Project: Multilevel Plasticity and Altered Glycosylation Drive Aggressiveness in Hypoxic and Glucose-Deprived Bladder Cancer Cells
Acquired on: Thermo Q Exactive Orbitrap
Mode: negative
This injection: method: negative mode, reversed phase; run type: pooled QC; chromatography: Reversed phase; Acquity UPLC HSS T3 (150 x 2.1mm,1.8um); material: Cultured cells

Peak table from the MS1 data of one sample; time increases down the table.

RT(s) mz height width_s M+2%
669 134.9350 1.2e5 27 -
669 116.9318 7.2e4 42 -
669 115.9239 6.6e4 26 -
669 110.0067 5.7e4 29 -
669 118.0187 5.3e4 24 -
669 212.9792 4.8e4 16 -
670 115.9122 7.7e4 16 -
670 149.0099 6.4e4 82 -
670 468.9742 5.2e4 8 -
670 219.0513 4.0e4 13 -
670 192.9346 3.8e4 9 -
672 159.9191 1.6e5 77 -
672 201.9060 1.3e5 59 -
672 145.0261 8.6e4 344 -
672 127.9321 4.5e4 9 -
673 134.8883 2.1e5 25 -
673 134.9368 1.1e5 26 -
673 78.9177 5.5e4 68 -
673 108.9897 5.1e4 12 -
674 280.9837 4.8e4 16 -
674 197.0328 4.2e4 12 -
675 146.0155 1.3e5 25 -
675 348.8705 1.2e5 80 -
675 110.0057 8.0e4 14 -
675 249.0786 5.5e4 22 -
675 241.8203 4.4e4 11 -
675 161.9017 4.0e4 13 -
677 125.8994 1.6e5 44 -
677 136.8961 1.1e5 20 -
677 144.9811 9.6e4 26 -
677 253.0762 7.7e4 64 -
677 182.9749 5.7e4 33 -
678 819.5541 2.5e5 69 -
678 795.5537 2.3e5 72 -
678 163.9077 2.1e5 85 -
678 136.8822 1.3e5 31 -
678 116.9334 1.2e5 29 -
678 807.5526 1.0e5 71 -
678 115.9129 1.0e5 27 -
678 828.5622 6.5e4 60 -
678 112.9364 5.6e4 25 -
678 177.8690 5.3e4 26 -
678 791.5216 5.1e4 16 -
678 252.9947 4.8e4 18 -
679 112.9913 3.3e5 29 -
679 767.5216 1.2e5 59 -
679 157.9545 5.4e4 35 -
681 162.9394 2.0e5 65 -
681 134.8887 1.6e5 22 -
681 129.9905 1.4e5 57 -
681 169.9283 1.4e5 54 -
681 134.8898 1.3e5 21 -
681 136.9004 1.3e5 10 -
681 112.9525 1.1e5 71 -
681 115.9271 1.0e5 33 -
681 174.0418 8.4e4 316 -
681 207.9875 6.7e4 54 -
681 167.0015 6.3e4 44 -
681 116.9234 6.3e4 40 -
681 673.4838 6.1e4 12 -
681 147.9622 6.0e4 54 -
681 164.9859 5.7e4 27 -
681 150.0013 5.3e4 25 -
681 188.0324 5.2e4 9 -
681 181.0537 4.9e4 18 -
681 162.9025 4.6e4 9 -
682 118.0231 1.8e5 12 -
682 136.8980 1.3e5 18 -
682 116.9358 1.1e5 12 -
682 125.9212 1.0e5 8 -
682 117.9978 6.4e4 8 -
682 152.9857 4.6e4 12 -
683 118.0076 2.4e5 21 -
683 141.9131 2.0e5 17 -
683 201.8497 1.8e5 43 -
683 248.9496 1.7e5 17 -
683 125.9199 1.5e5 25 -
683 146.9551 1.2e5 26 -
683 165.9346 1.0e5 47 -
683 117.9964 9.4e4 25 -
683 313.0982 6.3e4 14 -
683 158.8705 6.1e4 41 -
683 152.0017 5.9e4 42 -
683 109.9921 5.7e4 17 -
683 93.9985 5.4e4 14 -
683 245.9637 5.0e4 12 -
683 182.9851 4.5e4 14 -
683 105.9533 4.5e4 12 -
685 794.5479 3.3e5 73 -
685 847.5852 3.1e5 71 -
685 118.0216 2.4e5 9 -
685 131.0357 2.3e5 321 -
685 820.5612 2.1e5 64 -
685 134.8880 2.0e5 21 -
685 112.9797 1.8e5 16 -
685 116.9347 1.6e5 18 -
685 125.9353 1.4e5 17 -
685 796.5522 1.3e5 60 -
685 146.9745 1.3e5 13 -
685 113.0164 1.2e5 59 -
685 766.5177 1.1e5 23 -
685 849.5976 1.1e5 57 -
685 112.9539 9.1e4 17 -
685 853.5746 7.2e4 59 -
686 84.9501 3.2e5 68 -
686 248.9943 1.7e5 13 -
686 147.0306 1.4e5 263 -
686 112.9806 1.3e5 31 -
686 136.9906 8.4e4 68 -
686 146.9588 6.7e4 39 -
686 833.5691 6.2e4 38 -
686 94.0086 6.2e4 9 -
686 699.4996 5.6e4 33 -
686 246.0067 5.0e4 8 -
686 144.9846 5.0e4 26 -
687 118.0083 2.0e5 4 -
687 248.9537 1.5e5 25 -
687 132.0308 1.5e5 334 -
687 145.0514 6.3e4 61 -
687 124.9831 6.0e4 75 -
687 151.0065 5.9e4 56 -
687 150.0302 4.3e4 12 -
689 84.9896 2.2e5 70 -
689 346.8728 1.9e5 76 -
689 112.9815 1.2e5 12 -
689 121.0147 9.0e4 77 -
689 80.9640 5.8e4 48 -
690 145.9904 8.5e4 14 -
690 212.9793 5.7e4 29 -
690 146.9713 5.0e4 56 -
691 1034.6805 2.1e5 8 -
691 146.0039 1.9e5 39 -
691 145.9627 1.7e5 39 -
691 845.5696 8.0e4 44 -
691 135.0192 7.8e4 54 -
691 146.0350 7.6e4 67 -
691 178.9769 7.4e4 70 -
692 151.0142 9.7e4 51 -
692 112.9718 6.7e4 9 -
694 182.8742 1.3e5 69 -
694 113.0174 9.7e4 38 -
694 194.9885 7.6e4 75 -
694 118.8988 6.3e4 17 -
694 144.9023 6.1e4 9 -
695 161.0210 7.8e4 55 -
695 129.9750 5.0e4 7 -
695 211.0264 5.0e4 20 -
696 161.0100 1.7e5 54 -
696 269.2494 1.1e5 8 -
696 188.0211 9.3e4 47 -
696 179.8833 7.8e4 69 -
696 101.9823 6.7e4 77 -
696 156.9885 5.9e4 37 -
696 802.5635 5.9e4 21 -
696 869.5672 5.4e4 37 -
698 118.9916 2.0e5 76 -
698 85.0032 1.4e5 59 -
698 118.0103 1.1e5 19 -
698 137.9937 9.2e4 47 -
698 249.0813 7.8e4 9 -
698 169.0263 7.2e4 76 -
698 163.0255 7.1e4 67 -
698 262.8293 7.0e4 36 -
698 157.0262 6.6e4 31 -
698 808.5559 6.5e4 38 -
698 293.7860 6.2e4 18 -
698 241.8207 4.2e4 12 -
699 110.9991 3.1e5 39 -
699 103.9200 2.5e5 42 -
699 248.9634 1.9e5 20 -
699 98.9480 1.8e5 37 -
699 133.0150 1.5e5 46 -
699 107.0354 1.3e5 39 -
699 141.9187 1.3e5 8 -
699 823.5764 1.2e5 47 -
699 827.5593 1.2e5 64 -
699 248.9862 1.1e5 27 -
699 100.9451 8.4e4 44 -
699 94.0148 7.5e4 39 -
699 202.0370 6.9e4 31 -
699 226.8251 6.3e4 48 -
699 188.9125 5.8e4 33 -
699 131.9149 5.8e4 29 -
699 153.0221 5.0e4 13 -
699 171.0310 5.0e4 14 -
699 158.8705 4.9e4 10 -
699 850.6018 4.3e4 21 -
700 200.0213 2.8e5 30 -
700 176.0210 2.4e5 40 -
700 199.8496 2.1e5 55 -
700 136.0008 1.9e5 50 -
700 848.5886 1.8e5 51 -
700 168.9888 1.7e5 67 -
700 197.9211 1.7e5 17 -
700 213.9639 1.5e5 35 -
700 141.0021 1.5e5 42 -
700 158.9182 1.4e5 39 -
700 184.0374 1.4e5 129 -
700 276.9947 1.3e5 38 -
700 180.9890 1.2e5 39 -
700 160.0147 1.1e5 39 -
700 175.0259 8.9e4 50 -
700 114.9253 8.7e4 46 -
700 155.0358 8.6e4 27 -
700 151.0506 7.9e4 47 -
700 230.9867 7.8e4 82 -
700 252.9746 7.6e4 23 -
700 251.0091 7.6e4 21 -
700 172.0262 6.2e4 23 -
700 196.0263 4.7e4 9 -
702 141.0200 3.2e5 17 -
702 174.9821 2.9e5 21 -
702 369.8792 2.8e5 35 -
702 144.0197 2.6e5 27 -
702 218.9063 2.4e5 14 -
702 196.0107 2.3e5 39 -
702 159.0306 2.2e5 44 -
702 211.9880 2.2e5 24 -
702 136.0144 1.8e5 292 -
702 223.8646 1.7e5 17 -
702 131.9895 1.6e5 37 -
702 206.9887 1.6e5 29 -
702 249.9709 1.4e5 33 -
702 136.9848 1.4e5 27 -
702 371.8772 1.4e5 34 -
702 183.0308 1.4e5 22 -
702 183.0421 1.3e5 18 -
702 158.9867 1.3e5 52 -
702 208.9843 1.3e5 20 -
702 223.9848 1.3e5 35 -
702 197.0082 1.2e5 12 -
702 194.0106 1.2e5 14 -
702 115.9436 1.2e5 26 -
702 244.9859 1.1e5 71 -
702 119.0009 1.1e5 20 -
702 160.9961 1.1e5 17 -
702 116.0246 1.1e5 42 -
702 97.9303 1.0e5 29 -
702 110.9332 1.0e5 18 -
702 177.0163 1.0e5 47 -
702 212.0328 9.6e4 284 -
702 101.9218 9.4e4 36 -
702 255.8370 9.1e4 21 -
702 184.0151 8.8e4 21 -
702 131.0229 8.4e4 43 -
702 215.9831 8.2e4 24 -
702 285.9928 7.9e4 314 -
702 194.0219 7.7e4 13 -
702 147.9968 7.7e4 30 -
702 281.9815 7.3e4 13 -
702 155.9236 7.2e4 33 -
702 373.0974 7.1e4 19 -
702 119.0242 6.9e4 64 -
702 195.0697 6.7e4 29 -
702 218.9862 6.5e4 63 -
702 768.5256 6.1e4 72 -
702 101.9468 5.8e4 9 -
702 172.0150 5.8e4 12 -
702 222.0061 5.7e4 14 -
702 256.9862 5.6e4 9 -
702 102.0087 5.2e4 12 -
702 110.9957 5.0e4 12 -
702 137.9826 4.5e4 13 -
703 85.9985 3.3e5 42 -
703 268.0514 3.1e5 16 -
703 170.0103 2.8e5 17 -
703 252.0733 2.7e5 14 -
703 186.0167 2.3e5 14 -
703 764.5583 2.2e5 182 -
703 123.9729 2.1e5 24 -
703 258.9816 2.1e5 17 -
703 124.9542 2.0e5 40 -
703 191.8921 1.8e5 35 -
703 186.9819 1.7e5 16 -
703 336.9740 1.5e5 8 -
703 274.9768 1.5e5 12 -
703 202.9773 1.5e5 18 -
703 291.9279 1.5e5 20 -
703 219.9841 1.5e5 17 -
703 426.9691 1.4e5 14 -
703 197.0328 1.3e5 17 -
703 107.9194 1.2e5 35 -
703 107.9553 1.1e5 61 -
703 101.9233 1.1e5 37 -
703 110.9748 9.3e4 51 -
703 154.9837 9.3e4 38 -
703 152.0094 9.0e4 63 -
703 176.0098 8.7e4 44 -
703 180.0159 8.6e4 52 -
703 188.9354 8.5e4 55 -
703 315.9834 7.3e4 9 -
703 268.9841 7.3e4 13 -
703 189.0051 7.2e4 12 -
703 337.1703 7.1e4 16 -
703 239.8227 7.0e4 69 -
703 80.9157 6.8e4 61 -
703 164.9801 6.8e4 18 -
703 291.7862 6.8e4 25 -
703 168.0199 6.7e4 18 -
703 871.5844 6.7e4 52 -
703 209.0216 6.6e4 26 -
703 181.9869 6.5e4 5 -
703 737.5399 6.1e4 65 -
703 209.0331 5.9e4 22 -
703 233.0331 5.8e4 59 -
703 272.8012 5.8e4 14 -
703 173.0102 5.6e4 18 -
703 163.0027 5.5e4 25 -
703 138.9598 5.4e4 10 -
703 238.8289 5.1e4 12 -
703 204.0666 4.9e4 12 -
703 108.9897 4.3e4 22 -
704 146.0164 3.1e5 16 -
704 308.9789 2.7e5 17 -
704 347.9907 2.0e5 13 -
704 145.9951 1.9e5 17 -
704 223.1012 1.8e5 10 -
704 125.8994 1.6e5 8 -
704 186.9142 1.4e5 52 -
704 110.0067 1.2e5 30 -
704 867.5539 1.0e5 40 -
704 792.5330 9.6e4 55 -
704 195.0312 6.5e4 9 -
704 235.0650 6.3e4 16 -
704 259.8139 6.2e4 52 -
704 261.8137 6.2e4 24 -
705 146.0588 1.9e5 13 -
705 279.1645 1.2e5 42 -
705 280.9836 8.5e4 22 -
705 252.0789 8.1e4 12 -
705 203.8463 8.1e4 63 -
705 102.9225 7.7e4 40 -
705 156.9908 6.6e4 20 -
705 141.9697 6.3e4 13 -
705 337.2066 4.9e4 17 -
705 259.9367 4.5e4 8 -
707 122.9749 1.5e5 80 -
707 323.1542 9.7e4 24 -
707 293.1406 8.8e4 30 -
707 191.0209 8.1e4 299 -
707 251.1330 7.8e4 14 -
707 797.5528 5.2e4 16 -
708 200.9547 1.6e5 75 -
708 249.1536 8.4e4 18 -
708 348.9446 7.4e4 8 -
708 202.9516 6.7e4 10 -
708 887.5175 6.0e4 20 -
708 146.0210 5.9e4 16 -
708 82.9708 5.3e4 5 -
708 574.9588 5.0e4 13 -
709 220.9626 2.3e5 76 -
709 121.9433 8.0e4 127 -
709 148.0255 5.9e4 96 -
709 335.1908 4.2e4 13 -
711 134.9356 8.7e4 32 -
711 153.8680 6.0e4 20 -
711 101.9328 5.9e4 16 -
712 116.9614 6.6e4 20 -
712 323.1699 3.7e4 16 -
713 209.0127 3.3e5 59 -
713 307.1560 3.3e5 20 -
713 95.9751 1.1e5 47 -
715 118.9260 3.1e5 57 -
715 113.9254 3.1e5 41 -
715 156.9805 2.1e5 24 -
715 216.8540 1.7e5 12 -
715 133.9230 4.7e4 9 -
715 321.1732 4.3e4 9 -
716 115.0028 3.1e5 96 -
716 1048.6961 2.4e5 8 -
716 129.0185 2.1e5 135 -
716 194.9968 1.4e5 113 -
716 313.1655 1.1e5 37 -
716 366.9858 8.0e4 64 -
716 164.9607 6.5e4 12 -
716 134.9104 6.4e4 9 -
717 148.9059 3.0e5 46 -
717 134.8886 8.9e4 51 -
717 180.9811 7.2e4 35 -
717 145.9231 4.0e4 9 -
719 157.9004 3.3e5 34 -
719 154.9650 7.7e4 25 -
719 339.3278 7.5e4 14 -
719 168.9808 6.3e4 36 -
719 200.8588 4.9e4 5 -
719 172.0262 4.4e4 17 -
721 459.3285 2.0e5 7 -
721 112.9541 1.3e5 21 -
721 421.2281 9.3e4 20 -
721 495.3051 8.5e4 7 -
721 163.9115 4.7e4 17 -
721 158.9007 4.0e4 16 -
722 763.5724 7.9e4 12 -
722 112.9888 4.5e4 29 -
724 113.0169 4.3e4 8 -
724 128.0346 4.0e4 7 -
724 84.0080 3.8e4 12 -
725 367.3594 1.8e5 18 -
725 365.3437 8.2e4 14 -
725 393.3752 4.6e4 9 -
